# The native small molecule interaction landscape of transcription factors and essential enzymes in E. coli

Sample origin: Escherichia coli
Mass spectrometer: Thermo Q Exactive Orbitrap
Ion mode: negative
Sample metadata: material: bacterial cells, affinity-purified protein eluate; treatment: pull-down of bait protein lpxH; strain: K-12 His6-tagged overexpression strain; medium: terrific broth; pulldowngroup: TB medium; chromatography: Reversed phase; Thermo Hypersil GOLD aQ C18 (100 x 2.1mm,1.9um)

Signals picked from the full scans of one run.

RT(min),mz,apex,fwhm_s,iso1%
0.62,197.987,1.4e4,24,-
0.62,138.909,1.0e4,14,-
0.64,216.853,7.2e4,32,-
0.64,270.904,1.6e4,42,-
0.64,216.033,1.0e4,17,-
0.64,151.987,1.0e4,15,-
0.64,177.928,9.4e3,15,-
0.66,1281.973,1.2e4,28,-
0.66,277.144,1.2e4,27,-
0.66,120.080,1.1e4,9,-
0.66,130.094,9.8e3,9,-
0.68,217.853,1.9e4,39,-
0.68,313.165,1.8e4,26,-
0.70,146.992,1.9e4,21,-
0.70,290.893,1.6e4,28,-
0.70,265.144,1.2e4,10,-
0.70,1481.961,1.1e4,13,-
0.70,267.160,9.4e3,22,-
0.70,181.122,9.3e3,10,-
0.70,148.039,8.5e3,8,-
0.73,239.201,1.3e4,33,-
0.75,237.113,1.2e4,14,-
0.75,144.029,1.1e4,17,-
0.77,171.977,1.4e4,28,-
0.77,298.247,1.1e4,15,-
0.77,311.295,9.7e3,17,-
0.79,161.063,1.3e4,6,-
0.79,231.849,1.2e4,18,-
0.79,193.107,1.1e4,13,-
0.79,134.060,1.1e4,5,-
0.81,244.874,2.3e4,46,-
0.81,284.867,1.7e4,36,-
0.81,119.052,1.0e4,10,-
0.85,241.976,5.3e4,8,-
0.87,208.934,4.7e4,5,-
0.92,158.992,9.4e4,5,-
0.94,128.034,1.2e5,8,-
0.94,124.039,1.2e5,7,-
0.94,313.069,1.2e5,5,-
0.94,196.024,1.1e5,6,-
0.94,251.077,1.1e5,4,-
0.94,243.050,1.1e5,5,-
0.94,263.077,1.1e5,5,-
0.94,114.018,1.1e5,8,-
0.94,331.116,1.1e5,5,-
0.94,227.055,1.0e5,5,-
0.94,263.113,1.0e5,5,-
0.94,275.077,1.0e5,4,-
0.94,265.092,1.0e5,5,-
0.94,295.103,1.0e5,5,-
0.94,173.008,9.6e4,5,-
0.94,277.093,9.5e4,5,-
0.94,242.066,9.5e4,6,-
0.94,105.018,9.4e4,6,-
0.94,261.061,9.4e4,5,-
0.94,112.014,9.2e4,5,-
0.94,182.008,8.8e4,5,-
0.94,307.139,8.7e4,7,-
0.94,157.013,8.7e4,5,-
0.94,138.055,8.6e4,6,-
0.94,229.035,8.6e4,5,-
0.94,210.040,8.5e4,5,-
0.94,289.093,8.3e4,5,-
0.94,202.071,8.2e4,6,-
0.94,257.066,8.2e4,6,-
0.94,226.986,7.7e4,10,-
0.94,209.066,7.5e4,5,-
0.94,199.024,7.5e4,5,-
0.94,397.171,7.4e4,5,-
0.94,291.108,7.3e4,5,-
0.94,154.013,7.2e4,5,-
0.94,213.040,7.1e4,5,-
0.94,387.187,7.0e4,6,-
0.94,158.045,6.9e4,6,-
0.94,140.034,6.7e4,8,-
0.94,151.006,6.1e4,7,-
0.94,183.029,5.8e4,6,-
0.94,146.044,4.9e4,5,-
0.96,369.176,1.2e5,8,-
0.96,204.062,1.2e5,7,-
0.96,261.098,1.2e5,6,-
0.96,213.076,1.2e5,10,-
0.96,199.060,1.2e5,7,-
0.96,182.081,1.2e5,6,-
0.96,119.975,1.1e5,5,-
0.96,149.951,1.0e5,7,-
0.96,355.161,9.9e4,5,-
0.96,484.231,9.5e4,5,-
0.96,228.087,9.3e4,7,-
0.96,181.013,9.1e4,6,-
0.96,139.002,8.9e4,6,-
0.96,246.073,8.9e4,5,-
0.96,244.118,8.4e4,5,-
0.96,337.150,8.2e4,5,-
0.96,229.107,8.1e4,7,-
0.96,269.078,8.1e4,5,-
0.96,283.059,7.9e4,5,-
0.96,183.065,7.8e4,7,-
0.96,195.029,7.6e4,6,-
0.96,367.160,7.5e4,5,-
0.96,278.994,7.5e4,5,-
0.96,154.050,7.4e4,6,-
0.96,285.098,7.2e4,6,-
0.96,166.050,7.1e4,7,-
0.96,303.108,6.8e4,5,-
0.96,169.013,6.6e4,5,-
0.96,226.071,6.3e4,5,-
0.96,247.118,6.1e4,5,-
0.96,138.859,6.1e4,5,-
0.96,255.087,6.0e4,6,-
0.97,275.113,1.2e5,7,-
0.97,226.801,1.2e5,5,-
0.97,111.007,1.1e5,10,-
0.97,273.098,1.1e5,7,-
0.97,167.034,1.0e5,7,-
0.97,257.103,9.9e4,7,-
0.97,361.150,9.7e4,5,-
0.97,241.997,9.4e4,7,-
0.97,243.087,9.4e4,7,-
0.97,201.112,9.2e4,8,-
0.97,210.076,8.2e4,7,-
0.97,257.139,7.6e4,7,-
0.97,215.128,7.5e4,8,-
0.97,241.071,7.4e4,6,-
0.97,170.118,7.2e4,5,-
0.97,163.039,7.2e4,11,-
0.97,305.124,7.2e4,6,-
0.97,338.156,7.0e4,5,-
0.97,174.051,6.7e4,5,-
0.97,188.092,6.3e4,5,-
0.97,180.065,4.9e4,7,-
0.99,317.160,1.2e5,7,-
0.99,273.134,1.2e5,7,-
0.99,115.919,1.1e5,9,-
0.99,243.123,1.1e5,11,-
0.99,159.102,9.7e4,11,-
0.99,295.818,9.6e4,7,-
0.99,114.935,9.1e4,6,-
0.99,182.045,7.7e4,6,-
0.99,225.076,7.5e4,8,-
0.99,130.943,7.0e4,5,-
0.99,287.113,6.5e4,6,-
0.99,229.144,6.3e4,8,-
1.01,162.893,1.2e5,9,-
1.01,261.134,1.2e5,6,-
1.01,160.896,1.2e5,6,-
1.01,120.900,9.8e4,5,-
1.01,154.086,9.7e4,7,-
1.05,385.952,1.2e5,5,-
1.05,146.986,1.2e5,8,-
1.05,389.913,1.0e5,7,-
1.07,145.086,1.2e5,11,-
1.09,929.716,1.2e5,10,-
1.09,785.776,1.2e5,6,-
1.09,302.931,1.2e5,13,-
1.09,125.991,1.2e5,7,-
1.09,628.828,1.2e5,12,-
1.09,800.763,1.2e5,6,-
1.09,401.910,1.1e5,7,-
1.09,587.863,1.0e5,7,-
1.11,694.803,1.2e5,7,-
1.11,272.958,1.2e5,14,-
1.11,127.000,1.2e5,19,-
1.11,124.982,9.4e4,19,-
1.13,1090.137,1.2e5,6,-
1.13,323.882,1.2e5,18,-
1.13,134.972,1.1e5,21,-
1.13,886.725,1.1e5,5,-
1.13,536.842,1.1e5,12,-
1.13,545.851,1.0e5,10,-
1.17,135.065,1.2e5,71,-
1.17,568.832,8.1e4,8,-
1.21,199.954,7.3e4,18,-
1.21,123.970,7.2e4,11,-
1.21,145.086,6.4e4,68,-
1.21,132.899,5.2e4,17,-
1.23,230.927,1.2e5,19,-
1.23,476.837,9.0e4,13,-
1.23,449.860,8.0e4,7,-
1.23,489.852,7.6e4,9,-
1.25,147.019,7.9e4,430,-
1.25,144.110,5.4e4,12,-
1.25,340.908,5.0e4,12,-
1.27,165.076,1.0e5,32,-
1.27,131.070,8.0e4,319,-
1.27,147.065,8.0e4,27,-
1.27,111.019,4.3e4,370,-
1.29,356.904,6.3e4,19,-
1.29,159.102,5.5e4,380,-
1.29,964.681,4.2e4,7,-
1.33,284.867,9.3e4,36,-
1.33,390.831,6.6e4,21,-
1.33,110.035,3.7e4,28,-
1.33,324.859,3.6e4,17,-
1.35,244.874,9.8e4,42,-
1.35,133.049,9.0e4,33,-
1.35,119.034,6.9e4,40,-
1.35,350.838,5.4e4,20,-
1.35,137.891,4.1e4,22,-
1.35,248.973,4.0e4,21,-
1.41,219.087,5.4e4,21,-
1.41,217.071,5.0e4,26,-
1.41,203.055,3.6e4,26,-
1.41,186.971,3.1e4,6,-
1.43,189.076,4.2e4,23,-
1.43,113.034,2.9e4,348,-
1.45,189.039,2.6e4,28,-
1.49,136.961,5.2e4,51,-
1.49,247.082,3.8e4,17,-
1.49,218.895,2.9e4,34,-
1.49,216.087,2.1e4,14,-
1.51,229.071,2.5e4,28,-
1.51,110.023,2.2e4,311,-
1.53,147.029,6.6e4,36,-
1.53,245.102,6.1e4,23,-
1.53,275.113,3.2e4,16,-
1.53,243.087,3.0e4,25,-
1.53,118.941,2.6e4,56,-
1.55,178.902,1.2e5,50,-
1.55,289.129,5.2e4,25,-
1.55,259.118,4.4e4,29,-
1.55,261.134,3.6e4,16,-
1.55,214.832,3.6e4,13,-
1.55,170.045,2.8e4,16,-
1.55,858.717,1.9e4,24,-
1.55,261.098,1.9e4,8,-
1.57,135.970,1.9e4,8,-
1.59,277.129,1.2e5,13,-
1.59,198.040,8.9e4,13,-
1.59,152.034,5.0e4,32,-
1.59,126.091,4.4e4,25,-
1.59,168.029,4.0e4,16,-
1.59,257.103,3.9e4,30,-
1.59,169.848,3.8e4,14,-
1.59,228.124,2.6e4,9,-
1.59,273.098,2.6e4,18,-
1.59,190.980,2.1e4,221,-
1.61,125.034,2.0e4,137,-
1.64,156.920,5.5e4,61,-
1.66,209.081,1.7e4,9,-
1.66,1162.614,1.7e4,10,-
1.68,331.283,2.8e4,23,-
1.68,165.091,1.7e4,10,-
1.72,125.899,4.6e4,8,-
1.72,429.847,1.9e4,22,-
1.72,416.899,1.5e4,11,-
1.72,124.982,1.4e4,15,-
1.74,161.035,1.7e4,19,-
1.74,149.063,1.7e4,22,-
1.74,235.118,1.6e4,10,-
1.78,878.713,2.5e4,18,-
1.78,118.028,1.9e4,278,-
1.78,214.942,1.8e4,27,-
1.78,633.294,1.7e4,17,-
1.78,998.675,1.5e4,8,-
1.80,125.899,2.7e4,11,-
1.80,131.053,1.8e4,252,-
1.80,255.160,1.4e4,10,-
1.83,984.679,1.5e4,6,-
1.85,141.029,1.4e4,9,-
1.85,640.779,1.2e4,9,-
1.87,137.891,2.0e4,41,-
1.87,174.949,1.9e4,65,-
1.87,109.028,1.7e4,177,-
1.87,170.995,1.7e4,15,-
1.89,234.932,1.9e4,50,-
1.89,250.144,1.6e4,160,-
1.93,125.899,1.9e4,55,-
1.95,280.880,2.6e4,117,-
1.95,671.756,1.3e4,13,-
1.95,744.734,1.2e4,8,-
1.95,197.987,1.2e4,12,-
2.00,726.748,1.7e4,8,-
2.00,117.045,1.5e4,14,-
2.00,282.875,1.1e4,15,-
2.02,638.771,1.8e4,28,-
2.02,270.215,1.2e4,8,-
2.04,242.883,1.6e4,63,-
2.04,946.663,1.5e4,24,-
2.04,693.762,1.2e4,7,-
2.06,244.905,6.5e4,48,-
2.06,215.905,4.5e4,67,-
2.06,240.887,4.0e4,74,-
2.06,214.908,3.4e4,82,-
2.06,306.859,2.5e4,99,-
2.06,673.765,1.9e4,14,-
2.06,330.308,1.8e4,170,-
2.06,149.933,1.8e4,64,-
2.06,143.914,1.8e4,33,-
2.08,178.933,4.7e4,37,-
2.08,620.783,1.6e4,21,-
2.08,171.029,1.3e4,8,-
2.11,204.912,5.1e4,42,-
2.11,211.170,2.2e4,81,-
2.11,200.941,1.4e4,27,-
2.11,284.898,1.3e4,28,-
2.11,129.029,1.2e4,9,-
2.11,235.118,9.8e3,9,-
2.13,562.798,1.9e4,41,-
2.13,159.083,1.2e4,53,-
2.13,384.875,9.9e3,9,-
2.15,310.877,4.1e4,51,-
2.15,408.854,2.4e4,27,-
2.15,138.940,2.4e4,36,-
2.15,320.872,1.9e4,69,-
2.15,221.118,1.2e4,15,-
2.15,426.839,1.2e4,23,-
2.15,132.995,1.2e4,9,-
2.17,840.698,2.0e4,33,-
2.17,182.930,1.7e4,35,-
2.17,160.948,1.2e4,13,-
2.17,145.040,1.2e4,19,-
2.19,416.842,4.7e4,44,-
2.19,350.870,3.7e4,58,-
2.19,167.107,1.3e4,54,-
2.19,169.015,1.3e4,40,-
2.19,236.870,1.2e4,18,-
2.19,131.045,1.2e4,18,-
2.19,119.049,1.1e4,10,-
2.21,734.733,1.5e4,26,-
2.23,628.770,2.0e4,40,-
2.23,1381.968,1.5e4,80,-
2.23,281.160,1.4e4,86,-
2.23,168.029,1.1e4,14,-
2.25,116.958,2.9e4,54,-
2.28,281.878,2.8e4,88,-
2.30,456.834,2.3e4,45,-
2.30,192.925,2.0e4,78,-
2.30,215.009,1.5e4,45,-
2.30,269.176,1.3e4,81,-
2.30,120.081,1.1e4,45,-
2.32,522.806,2.7e4,39,-
2.32,117.045,1.5e4,82,-
2.32,156.951,1.2e4,19,-
2.32,205.086,1.2e4,21,-
2.32,453.814,1.1e4,9,-
2.34,346.852,2.3e4,103,-
2.34,123.055,9.1e3,8,-
2.36,130.925,2.3e4,68,-
2.36,193.923,2.0e4,64,-
2.36,309.170,1.2e4,79,-
2.36,387.842,1.1e4,28,-
2.36,282.875,1.0e4,21,-
2.38,187.115,1.5e4,63,-
2.38,186.157,1.3e4,15,-
2.38,163.024,1.3e4,19,-
2.38,215.055,1.2e4,10,-
2.40,164.034,1.2e4,13,-
2.43,132.065,1.5e4,91,-
2.43,168.910,1.2e4,8,-
2.43,179.107,1.2e4,29,-
2.43,168.029,1.1e4,6,-
2.47,270.252,1.0e4,21,-
2.49,127.014,1.8e4,151,-
2.49,313.931,1.1e4,10,-
2.51,118.050,2.8e4,92,-
2.51,558.780,1.7e4,50,-
2.51,426.836,1.2e4,10,-
2.51,245.191,1.1e4,13,-
2.51,119.049,9.6e3,9,-
2.53,285.271,1.3e4,17,-
2.53,282.948,1.3e4,36,-
2.53,191.070,1.3e4,21,-
2.53,144.029,1.1e4,12,-
2.53,142.899,9.7e3,10,-
2.55,200.894,2.1e4,73,-
2.55,205.086,1.1e4,33,-
2.58,178.071,4.6e4,77,-
2.58,224.077,2.8e4,92,-
2.58,251.128,1.6e4,72,-
2.58,402.006,1.5e4,58,-
2.58,214.188,1.4e4,42,-
2.58,281.139,1.2e4,17,-
2.58,170.118,1.2e4,18,-
2.58,131.045,1.1e4,19,-
2.60,162.076,2.6e4,312,-
2.60,109.941,1.1e4,28,-
2.64,452.816,1.8e4,71,-
2.64,283.155,1.5e4,86,-
2.66,341.288,1.8e4,92,-
2.66,132.995,1.0e4,18,-
2.68,321.870,1.9e4,91,-
2.68,265.144,1.0e4,17,-
2.68,493.806,1.0e4,12,-
2.72,134.023,1.3e4,26,-
2.72,221.118,1.3e4,42,-
2.72,107.049,1.2e4,51,-
2.75,225.185,1.8e4,108,-
2.75,492.809,1.5e4,59,-
2.75,269.103,1.2e4,12,-
2.75,298.247,1.2e4,21,-
2.75,186.157,1.2e4,19,-
2.75,186.121,1.1e4,21,-
2.77,237.134,1.9e4,152,-
2.79,386.845,1.7e4,83,-
2.79,223.118,9.9e3,17,-
2.81,132.899,1.5e4,23,-
2.87,141.029,1.4e4,62,-
2.87,1281.974,1.1e4,47,-
2.87,186.084,1.1e4,42,-
